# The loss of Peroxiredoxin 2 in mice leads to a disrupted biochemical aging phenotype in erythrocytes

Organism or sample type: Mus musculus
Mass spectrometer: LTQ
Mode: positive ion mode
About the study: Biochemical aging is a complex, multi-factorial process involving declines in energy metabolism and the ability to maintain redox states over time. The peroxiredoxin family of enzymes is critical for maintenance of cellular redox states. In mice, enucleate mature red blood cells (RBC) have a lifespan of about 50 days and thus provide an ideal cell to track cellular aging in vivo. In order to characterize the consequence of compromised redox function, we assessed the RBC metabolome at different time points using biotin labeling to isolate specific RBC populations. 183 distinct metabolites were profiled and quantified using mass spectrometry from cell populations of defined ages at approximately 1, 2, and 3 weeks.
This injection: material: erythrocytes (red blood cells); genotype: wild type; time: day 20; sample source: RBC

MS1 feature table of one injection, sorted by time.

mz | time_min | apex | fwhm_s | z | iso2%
404.3 | 5.90 | 3.7e4 | 4 | - | -
513.3 | 5.90 | 2.8e4 | 4 | - | -
464.0 | 5.90 | 2.3e4 | 4 | - | -
178.2 | 5.90 | 2.2e4 | 6 | - | -
567.1 | 5.90 | 2.0e4 | 3 | - | -
170.2 | 5.90 | 1.9e4 | 17 | - | -
465.2 | 5.90 | 1.6e4 | 3 | - | -
296.3 | 5.90 | 1.6e4 | 12 | - | -
509.4 | 5.90 | 1.4e4 | 8 | - | -
753.3 | 5.90 | 1.4e4 | 4 | - | -
262.1 | 5.90 | 1.2e4 | 5 | - | -
503.5 | 5.91 | 4.9e4 | 3 | - | -
149.0 | 5.91 | 4.8e4 | 12 | - | -
927.0 | 5.91 | 3.4e4 | 4 | - | -
772.8 | 5.91 | 2.5e4 | 2 | - | -
519.7 | 5.91 | 2.2e4 | 5 | - | -
722.8 | 5.91 | 1.6e4 | 2 | - | -
505.4 | 5.91 | 1.6e4 | 2 | - | -
777.6 | 5.91 | 5.7e4 | 2 | 1 | -
565.8 | 5.91 | 2.9e4 | 3 | - | -
482.3 | 5.91 | 1.6e4 | 4 | - | -
469.4 | 5.91 | 1.5e4 | 4 | - | -
846.2 | 5.91 | 1.5e4 | 3 | - | -
775.7 | 5.91 | 1.4e4 | 6 | - | -
920.3 | 5.91 | 1.1e4 | 4 | - | -
896.7 | 5.92 | 3.6e4 | 2 | 1 | -
148.3 | 5.92 | 2.8e4 | 11 | - | -
643.2 | 5.92 | 2.8e4 | 3 | - | -
476.1 | 5.92 | 2.5e4 | 2 | - | -
847.8 | 5.92 | 2.4e4 | 3 | - | -
833.3 | 5.92 | 2.3e4 | 3 | - | -
179.1 | 5.92 | 2.0e4 | 5 | - | -
295.0 | 5.92 | 1.8e4 | 3 | - | -
387.4 | 5.93 | 4.6e4 | 3 | - | -
817.4 | 5.93 | 3.5e4 | 4 | - | -
860.2 | 5.93 | 2.6e4 | 4 | - | -
645.0 | 5.93 | 1.7e4 | 4 | - | -
430.2 | 5.93 | 1.5e4 | 5 | - | -
233.0 | 5.93 | 1.2e4 | 4 | - | -
208.2 | 5.93 | 4.5e4 | 5 | - | -
